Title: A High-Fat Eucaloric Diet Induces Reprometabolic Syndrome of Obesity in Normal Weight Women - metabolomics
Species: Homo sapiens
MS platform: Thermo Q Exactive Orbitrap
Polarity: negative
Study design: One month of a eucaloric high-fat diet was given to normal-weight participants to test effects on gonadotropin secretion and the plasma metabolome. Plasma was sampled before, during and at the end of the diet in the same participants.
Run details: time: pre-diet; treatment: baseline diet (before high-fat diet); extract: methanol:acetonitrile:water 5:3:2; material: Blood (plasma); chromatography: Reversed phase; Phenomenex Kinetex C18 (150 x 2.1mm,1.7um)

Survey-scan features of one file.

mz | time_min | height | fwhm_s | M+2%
443.196 | 2.10 | 9.0e5 | 9 | -
215.165 | 2.10 | 5.0e5 | 6 | -
419.152 | 2.10 | 4.9e5 | 11 | 41
106.040 | 2.11 | 1.0e7 | 4 | -
222.077 | 2.12 | 6.2e5 | 3 | -
193.123 | 2.12 | 5.8e5 | 3 | -
83.024 | 2.13 | 4.9e6 | 6 | -
431.185 | 2.13 | 2.8e6 | 2 | 4
445.200 | 2.13 | 1.5e6 | 2 | -
227.165 | 2.13 | 9.2e5 | 3 | -
309.207 | 2.13 | 4.7e5 | 4 | -
106.040 | 2.14 | 2.3e7 | 2 | -
365.164 | 2.14 | 5.8e6 | 9 | -
147.067 | 2.14 | 9.3e5 | 2 | -
138.066 | 2.14 | 6.9e5 | 3 | -
134.071 | 2.14 | 5.5e5 | 2 | -
105.044 | 2.14 | 5.0e5 | 2 | -
161.082 | 2.14 | 4.8e5 | 2 | -
116.024 | 2.14 | 4.5e5 | 3 | -
459.203 | 2.15 | 5.6e5 | 3 | -
169.123 | 2.15 | 2.2e6 | 2 | -
411.170 | 2.16 | 2.6e6 | 12 | -
383.175 | 2.16 | 1.5e6 | 9 | 9
762.509 | 2.16 | 1.2e6 | 24 | -
489.147 | 2.16 | 9.7e5 | 8 | -
446.171 | 2.16 | 8.7e5 | 11 | -
764.524 | 2.16 | 7.8e5 | 17 | -
194.082 | 2.16 | 6.3e5 | 2 | -
747.517 | 2.16 | 6.1e5 | 23 | -
473.218 | 2.16 | 5.9e5 | 4 | -
520.394 | 2.16 | 5.6e5 | 24 | -
367.160 | 2.16 | 5.3e5 | 9 | -
157.122 | 2.16 | 1.0e7 | 2 | -
746.514 | 2.17 | 1.3e6 | 23 | -
503.163 | 2.17 | 5.9e5 | 10 | 14
313.079 | 2.19 | 3.9e6 | 2 | -
314.078 | 2.19 | 7.1e5 | 2 | -
315.075 | 2.19 | 5.2e5 | 2 | -
106.040 | 2.20 | 2.4e7 | 3 | -
351.203 | 2.21 | 9.4e6 | 17 | 7
195.138 | 2.21 | 1.1e6 | 2 | -
311.223 | 2.21 | 1.3e6 | 3 | -
241.181 | 2.21 | 5.2e5 | 7 | -
183.138 | 2.22 | 9.2e5 | 2 | -
391.289 | 2.23 | 4.5e5 | 14 | -
171.138 | 2.24 | 7.8e6 | 2 | -
389.275 | 2.26 | 5.5e5 | 17 | -
403.289 | 2.27 | 5.0e5 | 19 | -
269.212 | 2.27 | 5.0e5 | 3 | -
100.998 | 2.28 | 6.4e5 | 2 | -
233.155 | 2.29 | 5.0e5 | 2 | -
365.219 | 2.30 | 4.4e6 | 14 | 6
305.198 | 2.30 | 2.5e6 | 14 | 7
197.154 | 2.30 | 1.2e6 | 3 | -
425.186 | 2.30 | 1.0e6 | 17 | -
165.040 | 2.30 | 4.0e6 | 2 | 7
313.239 | 2.30 | 4.9e5 | 2 | -
185.154 | 2.32 | 7.9e5 | 4 | -
106.040 | 2.33 | 5.0e7 | 7 | -
83.024 | 2.33 | 8.5e6 | 10 | -
150.066 | 2.33 | 1.8e6 | 66 | -
134.071 | 2.33 | 1.5e6 | 13 | -
97.039 | 2.33 | 1.2e6 | 45 | -
82.028 | 2.33 | 1.1e6 | 48 | -
105.044 | 2.33 | 1.1e6 | 9 | -
297.244 | 2.33 | 4.9e5 | 4 | -
123.055 | 2.34 | 1.7e6 | 69 | -
223.170 | 2.34 | 1.3e6 | 2 | -
164.082 | 2.34 | 4.7e5 | 39 | -
205.159 | 2.35 | 1.4e6 | 2 | -
120.055 | 2.36 | 4.5e6 | 18 | -
173.082 | 2.36 | 2.0e6 | 18 | -
146.071 | 2.36 | 1.8e6 | 28 | -
122.035 | 2.36 | 1.7e6 | 8 | -
138.066 | 2.36 | 1.5e6 | 18 | -
188.093 | 2.36 | 1.3e6 | 17 | -
201.089 | 2.36 | 8.5e5 | 16 | -
156.056 | 2.36 | 7.7e5 | 18 | -
158.071 | 2.36 | 7.6e5 | 17 | -
100.998 | 2.36 | 5.9e5 | 2 | -
215.105 | 2.36 | 5.5e5 | 6 | -
133.059 | 2.36 | 5.2e5 | 18 | -
191.093 | 2.36 | 4.8e5 | 17 | -
202.109 | 2.36 | 4.4e5 | 12 | -
211.170 | 2.38 | 5.1e5 | 2 | -
199.170 | 2.41 | 6.9e6 | 2 | -
132.055 | 2.41 | 7.7e6 | 18 | -
161.082 | 2.41 | 2.2e6 | 17 | -
144.056 | 2.41 | 2.2e6 | 18 | -
200.094 | 2.41 | 2.1e6 | 17 | -
135.066 | 2.41 | 1.8e6 | 11 | -
174.078 | 2.41 | 1.5e6 | 16 | -
212.094 | 2.41 | 1.4e6 | 17 | -
185.083 | 2.41 | 1.2e6 | 17 | -
108.055 | 2.41 | 1.2e6 | 13 | -
227.105 | 2.41 | 1.1e6 | 11 | -
162.066 | 2.41 | 1.1e6 | 18 | -
239.105 | 2.41 | 1.0e6 | 2 | -
189.077 | 2.41 | 9.9e5 | 18 | -
162.078 | 2.41 | 9.0e5 | 12 | -
149.082 | 2.41 | 7.5e5 | 1 | -
119.060 | 2.41 | 7.4e5 | 17 | -
122.071 | 2.41 | 5.8e5 | 3 | -
214.109 | 2.41 | 5.8e5 | 2 | -
176.093 | 2.41 | 5.6e5 | 12 | -
175.098 | 2.41 | 5.0e5 | 8 | -
254.116 | 2.41 | 5.0e5 | 6 | -
408.268 | 2.41 | 4.8e5 | 25 | -
110.071 | 2.41 | 4.6e5 | 2 | -
203.093 | 2.41 | 4.6e5 | 17 | -
241.121 | 2.41 | 4.5e5 | 17 | -
253.121 | 2.41 | 4.4e5 | 1 | -
135.055 | 2.41 | 4.4e5 | 21 | -
297.244 | 2.42 | 5.5e5 | 5 | -
467.287 | 2.43 | 1.2e7 | 24 | 6
453.271 | 2.43 | 1.1e7 | 25 | 6
407.266 | 2.43 | 2.2e6 | 24 | -
470.261 | 2.43 | 1.2e6 | 22 | 6
106.040 | 2.44 | 4.9e7 | 3 | -
100.998 | 2.44 | 5.2e5 | 1 | -
239.060 | 2.46 | 1.3e6 | 2 | -
116.927 | 2.47 | 1.4e7 | 3 | -
225.186 | 2.47 | 1.8e6 | 3 | -
443.242 | 2.47 | 1.2e6 | 20 | -
301.217 | 2.47 | 4.3e5 | 2 | -
106.040 | 2.49 | 4.7e7 | 2 | -
83.024 | 2.49 | 8.6e6 | 4 | -
213.186 | 2.51 | 7.0e5 | 4 | -
695.313 | 2.52 | 2.3e6 | 2 | 9
681.297 | 2.52 | 1.6e6 | 2 | 10
277.217 | 2.53 | 8.3e6 | 2 | 2
106.040 | 2.54 | 5.4e7 | 4 | -
83.024 | 2.54 | 9.8e6 | 2 | -
327.233 | 2.54 | 4.3e6 | 2 | -
100.998 | 2.56 | 5.2e5 | 4 | -
100.998 | 2.59 | 7.1e5 | 2 | -
389.310 | 2.60 | 3.1e7 | 53 | 3
375.294 | 2.60 | 2.5e7 | 39 | 3
519.391 | 2.60 | 1.7e6 | 28 | -
525.202 | 2.60 | 5.3e5 | 20 | -
303.233 | 2.63 | 7.2e6 | 2 | 2
106.040 | 2.64 | 4.4e7 | 4 | -
227.201 | 2.64 | 1.2e7 | 2 | -
557.497 | 2.64 | 7.2e5 | 2 | -
83.024 | 2.65 | 8.7e6 | 8 | -
329.249 | 2.65 | 7.5e5 | 2 | -
142.040 | 2.65 | 5.8e5 | 10 | -
253.217 | 2.67 | 9.8e6 | 2 | 1
583.513 | 2.67 | 4.8e5 | 2 | -
239.060 | 2.68 | 5.5e5 | 2 | -
279.233 | 2.72 | 7.3e7 | 2 | 2
609.529 | 2.72 | 2.6e6 | 2 | 9
325.239 | 2.72 | 1.8e6 | 2 | -
375.221 | 2.72 | 5.7e5 | 2 | -
559.474 | 2.72 | 4.8e5 | 2 | -
687.507 | 2.72 | 4.7e5 | 2 | -
347.221 | 2.72 | 9.9e5 | 2 | -
329.249 | 2.72 | 6.3e5 | 2 | -
106.040 | 2.73 | 4.7e7 | 6 | -
445.333 | 2.73 | 8.6e5 | 5 | -
165.077 | 2.73 | 7.1e5 | 65 | -
367.263 | 2.74 | 5.0e5 | 3 | -
83.024 | 2.79 | 8.9e6 | 2 | -
305.249 | 2.79 | 8.5e5 | 2 | -
241.217 | 2.79 | 2.2e6 | 2 | -
109.039 | 2.82 | 4.0e6 | 93 | -
124.050 | 2.82 | 3.5e6 | 62 | -
91.029 | 2.82 | 3.2e6 | 10 | -
110.035 | 2.82 | 1.8e6 | 71 | -
82.040 | 2.82 | 1.0e6 | 70 | -
96.055 | 2.82 | 8.4e5 | 3 | -
267.233 | 2.82 | 6.4e5 | 3 | -
83.024 | 2.86 | 8.9e6 | 5 | -
100.998 | 2.86 | 1.3e6 | 1 | -
68.013 | 2.86 | 9.4e5 | 79 | -
115.014 | 2.86 | 4.9e5 | 1 | -
537.417 | 2.87 | 6.8e5 | 2 | -
331.265 | 2.87 | 5.6e5 | 2 | -
136.890 | 2.87 | 4.7e5 | 8 | -
134.893 | 2.88 | 1.4e6 | 15 | -
100.998 | 2.88 | 8.7e5 | 1 | -
467.374 | 2.92 | 7.1e5 | 3 | -
533.407 | 2.92 | 9.0e5 | 54 | -
83.024 | 2.94 | 1.1e7 | 6 | -
107.035 | 2.94 | 6.9e6 | 5 | -
133.051 | 2.94 | 6.6e6 | 58 | -
107.043 | 2.94 | 4.3e6 | 9 | -
147.067 | 2.94 | 3.8e6 | 58 | -
118.040 | 2.94 | 3.8e6 | 70 | -
186.078 | 2.94 | 3.6e6 | 58 | -
159.067 | 2.94 | 3.5e6 | 58 | -
171.067 | 2.94 | 3.5e6 | 60 | -
136.050 | 2.94 | 2.2e6 | 70 | -
148.051 | 2.94 | 2.0e6 | 88 | -
198.078 | 2.94 | 2.0e6 | 58 | -
175.062 | 2.94 | 1.1e6 | 58 | -
177.077 | 2.94 | 1.1e6 | 22 | -
160.062 | 2.94 | 9.3e5 | 10 | -
183.067 | 2.94 | 8.1e5 | 11 | -
80.024 | 2.94 | 6.9e5 | 5 | -
